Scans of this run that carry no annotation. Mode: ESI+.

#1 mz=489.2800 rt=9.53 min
> 480.8664 29
> 472.3179 33
> 471.4211 100
> 470.5475 17
> 454.3358 11
> 453.4252 14
> 445.4300 17
> 431.3017 30
> 429.3138 17
> 401.3430 11

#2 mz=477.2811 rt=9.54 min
> 460.2853 30
> 459.3663 100
> 441.4087 25
> 431.3835 7
> 419.3204 10
> 417.3089 20
> 415.4623 6
> 389.2297 9
> 347.3128 5
> 283.2580 12

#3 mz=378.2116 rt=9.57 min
> 361.2920 57
> 360.2701 100
> 359.2739 25
> 248.2265 26
> 157.1129 32
> 141.1005 32
> 115.1386 27
> 113.0614 30
> 99.0592 51
> 97.0957 29

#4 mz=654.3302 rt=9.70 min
> 637.3036 29
> 598.2225 100
> 597.2188 13
> 542.1592 45
> 541.1580 14
> 410.0665 7
> 409.0638 10
> 330.0991 8
> 329.0970 9
> 310.2818 5

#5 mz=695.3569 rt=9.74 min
> 677.6425 100
> 676.5526 24
> 637.4706 39
> 635.4102 57
> 621.3974 27
> 565.4789 51
> 549.3505 23
> 479.3669 28
> 451.3092 27
> 295.0750 23

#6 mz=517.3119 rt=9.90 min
> 500.3743 28
> 499.3746 100
> 481.4153 8
> 473.2581 9
> 459.3913 10
> 457.3118 13
> 429.3787 8
> 387.2938 16
> 327.3429 8
> 255.2117 8

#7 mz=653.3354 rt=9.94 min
> 653.3358 24
> 621.3121 6
> 597.2752 12
> 541.1595 5
> 447.1688 35
> 391.1065 4
> 369.1818 100
> 353.1871 5
> 310.2816 5
> 181.0258 20

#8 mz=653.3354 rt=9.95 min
> 636.5480 5
> 635.5331 5
> 621.3704 3
> 597.3433 25
> 596.3633 2
> 595.4255 2
> 523.3692 2
> 447.2117 31
> 391.1035 1
> 369.1997 100

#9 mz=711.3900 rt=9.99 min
> 653.3383 9
> 621.3077 5
> 447.1686 31
> 369.1816 100
> 295.1507 5
> 237.1088 6
> 223.0922 6
> 195.0990 4
> 137.0570 4
> 123.0415 9

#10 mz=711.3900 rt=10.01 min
> 693.5526 9
> 692.7198 5
> 653.2983 100
> 651.4562 8
> 635.5409 3
> 623.2006 4
> 581.4485 5
> 579.3690 3
> 447.2237 5
> 369.2070 12

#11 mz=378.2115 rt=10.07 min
> 361.2952 81
> 360.2655 100
> 248.2244 39
> 157.0492 35
> 141.0802 34
> 123.1643 34
> 115.1469 34
> 113.1234 38
> 99.1090 61
> 97.0743 44

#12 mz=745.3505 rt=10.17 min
> 687.2945 18
> 631.2354 17
> 237.1085 9
> 197.0788 12
> 195.0992 18
> 184.0732 100
> 181.0836 19
> 137.0569 11
> 133.0861 26
> 123.0414 28

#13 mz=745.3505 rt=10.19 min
> 728.6857 36
> 727.6852 100
> 726.9504 26
> 687.3554 44
> 685.4099 32
> 671.5078 11
> 657.4634 13
> 615.5267 37
> 557.5366 10
> 184.1437 9

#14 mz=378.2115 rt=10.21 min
> 361.3204 76
> 360.2845 100
> 359.3114 26
> 318.2007 38
> 248.1749 23
> 179.1775 21
> 157.2040 64
> 115.0654 49
> 101.0922 31
> 99.0425 58

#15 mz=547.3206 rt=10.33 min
> 530.3721 41
> 529.4618 100
> 528.5928 41
> 512.4067 9
> 511.5377 10
> 501.5034 5
> 489.3382 15
> 487.3356 22
> 459.3407 7
> 417.1705 22

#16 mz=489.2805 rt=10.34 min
> 480.8657 54
> 472.3402 53
> 471.4083 100
> 470.4765 23
> 453.3980 14
> 446.3510 32
> 445.3809 69
> 431.4603 16
> 429.2361 22
> 401.3340 12

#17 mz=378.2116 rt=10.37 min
> 361.1663 93
> 360.2500 100
> 359.3387 34
> 343.1449 24
> 318.1679 25
> 157.0164 33
> 141.0876 41
> 123.0959 26
> 115.1493 35
> 99.0650 61

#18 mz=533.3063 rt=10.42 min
> 524.8292 30
> 516.3877 19
> 515.4496 100
> 514.5790 11
> 497.4424 26
> 487.4709 10
> 475.3344 10
> 473.2993 16
> 445.3398 11
> 403.2981 14

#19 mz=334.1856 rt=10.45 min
> 317.1847 100
> 316.2626 66
> 274.1696 19
> 171.1921 23
> 169.1417 21
> 167.1115 16
> 157.1346 17
> 123.1154 16
> 113.1305 25
> 109.0545 26

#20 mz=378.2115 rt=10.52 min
> 361.3246 65
> 360.3246 100
> 359.3544 28
> 343.2415 33
> 248.2301 27
> 157.1550 44
> 115.1508 35
> 113.1501 28
> 101.0170 34
> 97.0836 41

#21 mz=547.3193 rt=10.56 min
> 530.3760 34
> 529.4554 100
> 528.6104 38
> 512.3256 16
> 511.2728 9
> 501.4488 8
> 489.3418 9
> 487.3628 18
> 417.2604 16
> 401.3075 7

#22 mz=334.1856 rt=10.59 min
> 317.2597 100
> 316.2184 82
> 171.1244 31
> 157.1862 24
> 149.0740 22
> 123.0226 20
> 115.0791 32
> 113.1230 36
> 101.1160 28
> 98.9884 22

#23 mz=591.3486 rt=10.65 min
> 582.9001 8
> 574.4949 41
> 573.5479 100
> 572.9054 28
> 556.4598 9
> 555.5157 12
> 533.3532 23
> 531.4337 18
> 503.4106 15
> 461.3336 17

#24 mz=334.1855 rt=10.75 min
> 317.1750 100
> 316.1850 70
> 299.2084 20
> 171.1082 21
> 149.1129 23
> 115.0815 26
> 113.1452 26
> 109.1035 23
> 101.1118 27
> 99.1208 21

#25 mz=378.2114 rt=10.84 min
> 361.1728 80
> 360.2617 100
> 318.2555 35
> 157.1209 47
> 123.0399 37
> 115.1343 56
> 111.0696 41
> 101.1393 36
> 99.0515 67
> 97.1143 53

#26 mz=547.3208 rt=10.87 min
> 530.3428 32
> 529.4395 100
> 528.5979 32
> 512.3097 8
> 511.4518 16
> 503.4590 10
> 489.3378 11
> 487.4236 12
> 459.2905 9
> 417.2434 18

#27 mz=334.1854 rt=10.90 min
> 317.1731 100
> 316.2345 71
> 299.1700 16
> 171.0906 16
> 169.0108 27
> 123.1194 16
> 115.1373 14
> 112.9899 17
> 101.0614 28
> 99.1196 17

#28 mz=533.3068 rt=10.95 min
> 524.7820 20
> 516.3047 15
> 515.4285 100
> 514.5709 15
> 497.4807 27
> 487.3895 9
> 475.2694 13
> 473.3097 16
> 445.3187 10
> 403.2887 11

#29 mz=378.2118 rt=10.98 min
> 361.2406 58
> 360.2714 100
> 359.4200 24
> 343.2517 22
> 318.2883 18
> 248.2168 25
> 157.0793 35
> 115.0672 21
> 111.0623 24
> 99.0910 37

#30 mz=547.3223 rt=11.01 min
> 530.4391 29
> 529.4984 100
> 528.5782 33
> 512.4371 8
> 511.6054 8
> 489.4431 12
> 487.2475 21
> 485.4750 7
> 459.3403 15
> 417.2981 17

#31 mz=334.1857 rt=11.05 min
> 317.2391 100
> 316.2603 64
> 274.2447 15
> 171.2129 27
> 169.0856 18
> 167.1574 16
> 157.0067 17
> 113.1458 22
> 99.1221 19
> 97.0461 15

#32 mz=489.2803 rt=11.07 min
> 480.8466 26
> 472.2409 36
> 471.3873 100
> 470.4984 18
> 453.2052 13
> 431.3321 15
> 429.0750 16
> 401.2303 16
> 377.2369 11
> 359.2573 13

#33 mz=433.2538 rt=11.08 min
> 416.2202 79
> 415.3011 100
> 398.2084 11
> 397.3172 9
> 375.2297 14
> 373.2029 20
> 345.3203 12
> 322.9440 14
> 321.0459 14
> 313.3646 23

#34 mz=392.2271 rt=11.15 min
> 243.8004 7
> 167.0338 12
> 150.0262 55
> 149.0231 100
> 147.9600 7
> 115.0747 9
> 113.0592 11
> 101.0588 8
> 99.0436 15
> 97.0647 18

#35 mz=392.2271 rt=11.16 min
> 375.2469 78
> 374.2777 80
> 373.2889 24
> 357.1711 36
> 332.2146 26
> 329.0793 24
> 280.1671 72
> 279.1778 46
> 149.9956 53
> 148.9749 100

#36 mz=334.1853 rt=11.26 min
> 317.2428 90
> 316.2280 100
> 299.2620 27
> 171.1224 27
> 169.1529 47
> 157.1402 23
> 113.0794 21
> 111.1515 18
> 109.1278 25
> 101.1177 31

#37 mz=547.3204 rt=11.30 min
> 530.3842 29
> 529.4478 100
> 528.4177 19
> 512.2507 7
> 511.2744 10
> 503.3312 6
> 489.3525 11
> 487.2764 18
> 459.3671 10
> 417.2419 14

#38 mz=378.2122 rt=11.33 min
> 361.2387 50
> 360.2708 100
> 359.3563 42
> 318.2565 26
> 248.2746 31
> 157.0795 36
> 123.1363 27
> 115.1120 33
> 113.0458 34
> 111.1069 26

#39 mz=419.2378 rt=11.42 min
> 402.3248 22
> 401.2740 100
> 383.2298 18
> 363.1174 20
> 359.2088 24
> 331.2867 16
> 313.3381 20
> 275.1683 18
> 195.1171 48
> 177.1135 15

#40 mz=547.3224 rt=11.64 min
> 538.5739 8
> 530.4105 30
> 529.4905 100
> 528.5543 16
> 512.3959 6
> 511.3289 13
> 489.3207 11
> 487.3232 16
> 459.3431 9
> 417.3450 13

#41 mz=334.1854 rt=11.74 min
> 317.1882 100
> 316.2664 72
> 299.0652 18
> 171.1368 21
> 169.1912 23
> 167.1299 15
> 157.1237 17
> 149.1203 12
> 113.1014 23
> 101.0816 19

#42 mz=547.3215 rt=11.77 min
> 530.2997 36
> 529.3836 100
> 528.4009 17
> 512.2653 8
> 511.3994 7
> 489.3125 11
> 487.3611 17
> 459.3993 9
> 417.3443 14
> 295.2698 7

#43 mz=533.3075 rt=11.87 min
> 524.9332 22
> 516.3142 27
> 515.4512 100
> 514.7513 15
> 498.3721 12
> 497.3906 23
> 475.2732 18
> 473.3766 25
> 445.3014 13
> 403.3470 21

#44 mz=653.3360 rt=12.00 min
> 653.3361 100
> 597.2742 55
> 541.2112 10
> 447.1694 2
> 367.2032 9
> 337.1925 5
> 311.1407 8
> 283.1094 10
> 281.1300 4
> 227.0469 2

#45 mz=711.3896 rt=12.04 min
> 694.5486 8
> 693.5010 19
> 653.3431 100
> 651.4012 18
> 623.4276 7
> 581.4057 15
> 523.3306 5
> 439.0913 5
> 423.2592 8
> 335.2081 5

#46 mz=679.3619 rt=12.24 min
> 661.6141 100
> 619.3557 37
> 617.3832 23
> 591.3315 36
> 549.2836 66
> 505.4165 31
> 491.3016 27
> 435.1942 36
> 407.2957 19
> 303.2053 23

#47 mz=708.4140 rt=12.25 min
> 691.6514 28
> 690.7158 32
> 672.7477 14
> 664.7639 8
> 663.6233 13
> 662.6647 9
> 648.3878 20
> 621.2902 100
> 578.4589 9
> 477.3775 8

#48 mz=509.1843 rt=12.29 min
> 453.1767 100
> 397.0923 5
> 297.1580 2
> 279.1520 9
> 241.0529 1
> 223.0886 13

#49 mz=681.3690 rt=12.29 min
> 672.7884 13
> 664.7795 15
> 663.5141 32
> 645.3599 11
> 639.4007 13
> 623.3496 13
> 622.4561 100
> 621.4374 57
> 593.3331 10
> 551.3538 27

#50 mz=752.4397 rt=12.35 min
> 735.5123 78
> 734.5478 100
> 733.6427 50
> 717.5140 35
> 694.4904 37
> 693.5775 34
> 692.5674 37
> 691.6026 43
> 622.3858 47
> 621.4719 57

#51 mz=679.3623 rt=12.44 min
> 662.6356 70
> 661.6700 100
> 660.9217 23
> 643.7083 18
> 635.4360 14
> 621.4636 24
> 605.4346 22
> 591.5589 24
> 549.4240 42
> 487.1600 16

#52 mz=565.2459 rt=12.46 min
> 548.3693 40
> 547.4049 84
> 546.6617 21
> 509.2355 100
> 507.2946 10
> 505.4149 12
> 453.1389 9
> 435.2566 9
> 335.1474 18
> 271.3094 12

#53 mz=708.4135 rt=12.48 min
> 691.6348 74
> 690.6870 100
> 689.6594 39
> 673.4328 33
> 663.5765 22
> 650.6998 31
> 649.5617 23
> 648.5394 30
> 647.4944 20
> 578.3519 33

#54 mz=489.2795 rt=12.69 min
> 480.8752 61
> 472.3694 57
> 471.4311 100
> 443.4312 13
> 433.2795 60
> 431.3929 20
> 429.2729 32
> 377.2052 49
> 359.2341 17
> 317.1955 23

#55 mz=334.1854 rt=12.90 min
> 317.2459 100
> 316.2084 65
> 171.0848 26
> 169.1449 32
> 167.1543 22
> 115.1456 23
> 113.0649 22
> 101.0994 28
> 99.0436 21
> 97.0378 36

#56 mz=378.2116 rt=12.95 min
> 361.1833 84
> 360.2499 100
> 248.1723 32
> 157.0630 46
> 141.1051 28
> 115.0406 39
> 113.0503 30
> 111.0642 31
> 99.0950 55
> 97.0963 39

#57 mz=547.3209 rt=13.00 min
> 530.3266 67
> 529.4183 100
> 528.6180 48
> 512.3690 12
> 511.3795 10
> 503.2883 11
> 489.3279 14
> 487.1575 33
> 459.3853 13
> 417.1548 26

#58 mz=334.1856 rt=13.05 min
> 317.1806 100
> 316.1944 91
> 274.1616 21
> 215.2011 19
> 171.1536 22
> 157.0802 23
> 149.1329 27
> 115.1450 23
> 113.1013 26
> 97.1302 26

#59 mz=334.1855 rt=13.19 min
> 317.1476 100
> 316.2679 67
> 299.2596 26
> 215.1978 21
> 169.0687 28
> 157.0139 21
> 115.0636 22
> 113.0740 20
> 101.0557 30
> 97.0858 20

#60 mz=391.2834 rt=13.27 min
> 375.1467 43
> 374.2264 37
> 357.2119 19
> 280.1441 83
> 279.0378 38
> 262.1090 20
> 167.0190 26
> 150.0618 54
> 148.9748 100
> 113.0734 37

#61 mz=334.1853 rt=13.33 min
> 317.1499 100
> 316.2655 88
> 299.2772 19
> 169.1188 36
> 157.0953 22
> 149.1458 19
> 123.1519 18
> 115.1434 24
> 113.0639 26
> 109.1506 17

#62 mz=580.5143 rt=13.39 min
> 563.5275 20
> 562.5186 29
> 561.8157 2
> 423.3754 100
> 283.1797 56
> 273.2316 5
> 221.1586 2
> 184.0721 5
> 177.1239 6
> 133.0892 5

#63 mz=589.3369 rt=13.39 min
> 571.4498 44
> 529.3594 69
> 311.1825 48
> 211.0940 51
> 197.0783 71
> 195.0987 53
> 181.0837 79
> 123.1182 43
> 123.0801 61
> 123.0414 100

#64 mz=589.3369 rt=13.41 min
> 572.4252 29
> 571.4810 100
> 570.5121 21
> 554.4024 25
> 553.3433 19
> 531.3541 27
> 530.5610 15
> 529.3406 58
> 501.4186 22
> 459.2857 22

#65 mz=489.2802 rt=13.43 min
> 480.8353 47
> 472.3006 47
> 471.4195 100
> 470.5548 11
> 431.1609 13
> 429.2022 21
> 401.2895 17
> 377.2195 33
> 359.2376 18
> 317.2844 22

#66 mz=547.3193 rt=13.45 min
> 530.3995 61
> 529.4661 100
> 528.6501 26
> 512.3715 10
> 503.1693 14
> 489.3181 19
> 487.3919 22
> 473.3780 13
> 459.4102 12
> 417.1956 24

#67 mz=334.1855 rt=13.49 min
> 317.1303 100
> 316.1031 85
> 299.2050 30
> 215.1566 28
> 156.8760 24
> 149.1729 25
> 109.0488 27
> 101.0459 34
> 99.0354 28
> 97.1301 43

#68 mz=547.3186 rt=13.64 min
> 530.4778 46
> 529.4678 100
> 528.7186 22
> 512.3173 12
> 511.4095 8
> 503.3300 7
> 489.3570 16
> 487.3634 22
> 459.4063 8
> 417.2040 20

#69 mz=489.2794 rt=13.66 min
> 480.8000 66
> 472.3175 35
> 471.3370 100
> 470.3909 14
> 445.2860 13
> 443.2710 21
> 431.3356 16
> 429.2766 17
> 377.1663 28
> 317.0932 24

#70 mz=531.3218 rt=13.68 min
> 514.3010 55
> 513.4884 100
> 512.8071 39
> 496.2401 22
> 495.2712 23
> 487.3445 17
> 473.2346 26
> 471.2357 34
> 443.3353 24
> 401.2079 26

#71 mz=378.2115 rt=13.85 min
> 361.3109 87
> 360.2765 100
> 343.2854 37
> 248.2269 42
> 157.0141 41
> 115.0541 38
> 112.9652 55
> 111.1072 38
> 99.1356 44
> 97.1110 39

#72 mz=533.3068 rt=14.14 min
> 524.8345 46
> 516.3983 36
> 515.4778 100
> 514.6848 26
> 498.3667 12
> 475.3387 21
> 473.2901 33
> 459.2538 12
> 457.4597 12
> 403.3218 20

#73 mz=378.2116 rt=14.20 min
> 361.1996 45
> 360.2979 49
> 359.3756 21
> 248.1403 21
> 157.1344 24
> 141.1079 19
> 114.1025 100
> 113.1502 19
> 99.1147 20
> 97.1204 24

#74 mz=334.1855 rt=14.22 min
> 317.2355 100
> 316.2216 63
> 299.1649 25
> 274.1740 22
> 215.0022 19
> 171.0601 29
> 169.0875 26
> 157.1512 24
> 113.1080 20
> 97.0834 32

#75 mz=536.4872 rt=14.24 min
> 519.2924 45
> 517.8530 1
> 503.1704 2
> 379.2982 100
> 378.3587 2
> 273.1785 4
> 239.1181 42
> 221.1111 2
> 177.1801 2
> 133.0739 5

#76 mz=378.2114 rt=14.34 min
> 361.2911 6
> 360.2880 8
> 359.4348 3
> 248.2292 3
> 157.1599 4
> 123.1118 4
> 115.1162 5
> 114.1316 100
> 111.1448 3
> 99.1220 5

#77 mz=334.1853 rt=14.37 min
> 317.2084 100
> 316.2036 84
> 274.1808 29
> 215.1765 24
> 171.0926 32
> 167.0964 28
> 157.0063 26
> 115.1327 39
> 113.1266 25
> 97.1231 22

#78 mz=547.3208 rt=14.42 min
> 530.3825 41
> 529.5125 100
> 528.7903 24
> 512.3019 9
> 511.4764 8
> 501.4885 7
> 489.3866 14
> 487.4051 11
> 459.3409 7
> 417.3077 17

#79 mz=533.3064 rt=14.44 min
> 524.8259 44
> 516.3199 37
> 515.4243 100
> 514.6035 23
> 498.2895 15
> 497.4397 18
> 475.3626 22
> 473.4260 26
> 445.3718 18
> 403.2501 17

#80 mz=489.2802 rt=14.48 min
> 480.8159 65
> 472.3202 44
> 471.3744 100
> 470.4350 23
> 429.3151 25
> 401.3393 19
> 377.2955 40
> 328.3545 37
> 327.2724 34
> 317.1856 18

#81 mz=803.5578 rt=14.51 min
> 790.3014 4
> 590.1506 3
> 564.2325 4
> 367.8963 3
> 221.1805 19
> 220.1775 76
> 219.1743 100
> 195.1000 4
> 184.0733 21
> 128.9488 4

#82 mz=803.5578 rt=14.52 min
> 786.4949 43
> 785.4498 11
> 784.4876 3
> 730.5734 10
> 729.7137 4
> 221.1332 17
> 220.1521 69
> 219.1654 100
> 204.1796 3
> 203.1240 6

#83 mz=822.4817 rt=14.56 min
> 805.6788 7
> 804.7174 25
> 778.5276 5
> 766.4726 5
> 763.6075 9
> 762.3721 9
> 692.5608 4
> 691.6716 5
> 604.3430 100
> 386.1452 8

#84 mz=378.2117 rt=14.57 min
> 361.2098 85
> 360.2711 100
> 359.3928 28
> 343.2382 26
> 248.2335 43
> 157.0897 50
> 141.1331 32
> 123.0305 32
> 115.1126 47
> 97.1198 40

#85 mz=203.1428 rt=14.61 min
> 185.1795 65
> 184.1042 8
> 180.0203 8
> 175.0983 44
> 162.0488 68
> 161.0395 100
> 159.1462 19
> 143.0498 93
> 133.1503 12
> 121.1176 9

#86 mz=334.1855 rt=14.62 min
> 317.1696 100
> 316.2162 75
> 274.1228 18
> 215.1141 20
> 171.1343 25
> 169.1230 20
> 167.0480 17
> 157.1493 19
> 115.1033 16
> 97.0876 29

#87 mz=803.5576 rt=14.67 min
> 528.1780 5
> 524.0497 5
> 295.1440 5
> 221.1803 13
> 220.1772 71
> 219.1740 80
> 195.1002 5
> 184.0730 100
> 150.0109 5
> 123.0413 9

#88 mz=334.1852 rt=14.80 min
> 317.1868 100
> 316.2479 67
> 274.2376 16
> 215.2493 19
> 171.1553 21
> 169.1802 19
> 149.0625 20
> 115.0929 23
> 109.1053 19
> 101.0540 27

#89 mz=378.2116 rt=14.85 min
> 361.2357 90
> 360.2752 100
> 318.0701 40
> 248.1668 40
> 157.1648 46
> 141.1239 33
> 123.1581 29
> 113.0667 41
> 99.0574 60
> 97.1240 45

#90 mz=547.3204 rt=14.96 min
> 530.4643 50
> 529.4261 100
> 528.5635 23
> 503.3858 9
> 489.4235 11
> 487.2112 29
> 473.3072 8
> 459.4032 12
> 447.2651 7
> 417.2721 18

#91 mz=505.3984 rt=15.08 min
> 496.9494 15
> 488.3266 35
> 487.3566 100
> 486.5188 14
> 470.2702 20
> 469.4034 20
> 459.2663 11
> 447.4027 13
> 445.2615 33
> 417.2805 13

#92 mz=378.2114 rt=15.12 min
> 361.2384 90
> 360.2505 100
> 359.3398 30
> 157.1140 26
> 141.0474 25
> 115.0582 54
> 111.0096 38
> 101.1220 28
> 99.0754 47
> 97.1038 34

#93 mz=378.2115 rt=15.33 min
> 361.1924 81
> 360.3212 100
> 359.3609 27
> 343.2962 17
> 318.2421 14
> 248.2277 27
> 157.1491 21
> 141.0545 17
> 113.1210 32
> 99.0830 55

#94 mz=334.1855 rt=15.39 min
> 317.1940 100
> 316.2879 78
> 299.2023 27
> 274.2077 26
> 171.1684 21
> 169.0692 41
> 123.1031 19
> 113.0736 20
> 101.1221 45
> 97.0298 32

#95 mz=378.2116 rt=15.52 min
> 361.2281 74
> 360.2844 100
> 359.4214 39
> 318.2689 38
> 248.0868 33
> 157.0820 51
> 141.0271 38
> 113.0526 33
> 99.0682 57
> 97.0708 39

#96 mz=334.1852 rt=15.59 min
> 317.1366 100
> 316.2347 88
> 299.2292 27
> 171.1649 42
> 169.0847 25
> 148.9723 29
> 115.0878 28
> 113.1396 28
> 101.1319 39
> 97.0709 30

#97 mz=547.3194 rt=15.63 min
> 530.3440 41
> 529.4578 100
> 528.5815 29
> 512.4013 10
> 511.4314 15
> 489.3505 15
> 487.3025 27
> 459.4061 15
> 417.1841 23
> 346.2368 17

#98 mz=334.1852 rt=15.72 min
> 317.2308 100
> 316.1638 75
> 299.2101 23
> 171.1651 20
> 157.1291 24
> 115.0829 22
> 113.0800 26
> 101.0778 25
> 99.0749 17
> 97.0847 24

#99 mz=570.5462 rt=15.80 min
> 553.5118 40
> 552.5530 10
> 514.3020 33
> 496.5164 12
> 328.3623 13
> 272.2772 100
> 271.3063 8
> 254.3014 20
> 225.1767 43
> 135.0756 9

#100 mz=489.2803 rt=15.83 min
> 480.8739 49
> 472.3070 53
> 471.3713 100
> 453.2421 17
> 431.2728 19
> 429.0915 36
> 377.1744 36
> 328.2967 16
> 327.2671 15
> 317.0916 18

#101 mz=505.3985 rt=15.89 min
> 505.3949 87
> 496.9818 15
> 488.2768 26
> 487.3165 100
> 470.3350 10
> 469.3504 9
> 447.2936 8
> 445.2144 19
> 417.2795 11
> 375.1851 10

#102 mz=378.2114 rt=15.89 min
> 361.2331 77
> 360.3427 100
> 343.2650 26
> 318.0051 21
> 157.0977 31
> 141.0679 27
> 115.1035 47
> 113.1210 32
> 99.0591 49
> 97.1275 42

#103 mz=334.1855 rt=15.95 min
> 317.1804 95
> 316.2173 100
> 274.2509 31
> 215.2162 21
> 171.1733 28
> 169.1751 24
> 149.1400 20
> 115.0687 29
> 113.0801 22
> 101.1145 21

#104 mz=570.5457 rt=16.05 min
> 553.4752 13
> 496.5757 15
> 328.3759 14
> 272.3100 100
> 254.2831 21
> 225.2249 49
> 149.1789 5
> 137.1131 5
> 135.1103 8
> 121.1206 5

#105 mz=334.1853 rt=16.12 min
> 317.1621 100
> 316.2958 62
> 274.2095 11
> 215.1819 31
> 169.1465 33
> 167.2079 12
> 123.1616 13
> 115.1516 20
> 109.0971 16
> 99.1266 20

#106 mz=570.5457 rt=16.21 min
> 553.3792 5
> 496.5335 13
> 328.3381 14
> 272.2898 100
> 271.3030 8
> 225.2018 48
> 149.1002 6
> 137.0764 5
> 135.1546 8
> 123.1340 5

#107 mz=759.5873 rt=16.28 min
> 742.5396 52
> 741.6100 100
> 724.5876 28
> 700.5909 24
> 699.4425 69
> 671.4267 45
> 629.3405 78
> 504.1487 54
> 503.1655 40
> 430.1642 26

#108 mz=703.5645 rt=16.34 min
> 685.6561 8
> 684.6460 11
> 186.0795 4
> 185.0580 22
> 184.0697 100

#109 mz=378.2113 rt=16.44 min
> 369.0066 34
> 361.2530 74
> 360.3108 100
> 359.4147 31
> 248.2293 29
> 157.1241 42
> 141.0933 30
> 123.1287 37
> 101.0469 28
> 99.0486 49

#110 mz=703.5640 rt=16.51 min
> 686.6821 1
> 685.6579 11
> 684.6379 10
> 186.0716 8
> 185.0504 27
> 184.0702 100

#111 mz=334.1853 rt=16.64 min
> 317.2411 100
> 316.2199 60
> 299.1572 23
> 215.2741 21
> 171.0672 21
> 157.1826 27
> 149.0312 16
> 113.1056 22
> 101.0784 31
> 97.1360 26

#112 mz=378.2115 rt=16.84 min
> 361.2778 63
> 360.2791 100
> 318.2654 34
> 157.0428 34
> 141.0402 29
> 123.0406 27
> 115.0533 58
> 113.1363 27
> 99.0564 54
> 97.0380 31

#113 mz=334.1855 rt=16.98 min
> 317.1979 100
> 316.2830 72
> 299.2509 21
> 274.1504 20
> 215.1967 31
> 171.0834 25
> 169.1928 23
> 115.1272 26
> 113.1458 23
> 101.1163 23

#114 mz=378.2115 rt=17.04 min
> 361.1872 81
> 360.3117 100
> 318.2683 24
> 248.2032 39
> 157.1163 39
> 123.1125 38
> 115.0093 49
> 113.1210 33
> 101.1041 32
> 99.0474 39

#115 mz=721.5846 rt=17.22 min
> 703.6180 6
> 665.3325 3
> 661.4335 15
> 605.4077 1
> 597.5232 3
> 596.4817 4
> 591.3393 1
> 184.0534 100

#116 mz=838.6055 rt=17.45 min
> 820.9670 23
> 806.6779 8
> 802.6552 10
> 780.6495 100
> 779.5232 19
> 778.5948 47
> 655.5085 22
> 653.6309 43
> 524.3875 19
> 502.3513 10

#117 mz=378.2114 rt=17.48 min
> 361.2338 69
> 360.3060 100
> 359.4100 37
> 343.2458 44
> 248.3078 23
> 157.1163 33
> 141.1782 35
> 123.0878 24
> 115.1173 23
> 97.0933 46

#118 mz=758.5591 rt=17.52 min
> 740.5807 1
> 699.4714 4
> 698.4967 3
> 503.2772 1
> 186.0380 6
> 185.0297 21
> 184.0625 100

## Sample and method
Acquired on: LTQ Velos ETD
Run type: pooled QC
Method: LC-MS/MS lipidomics positive mode
Title: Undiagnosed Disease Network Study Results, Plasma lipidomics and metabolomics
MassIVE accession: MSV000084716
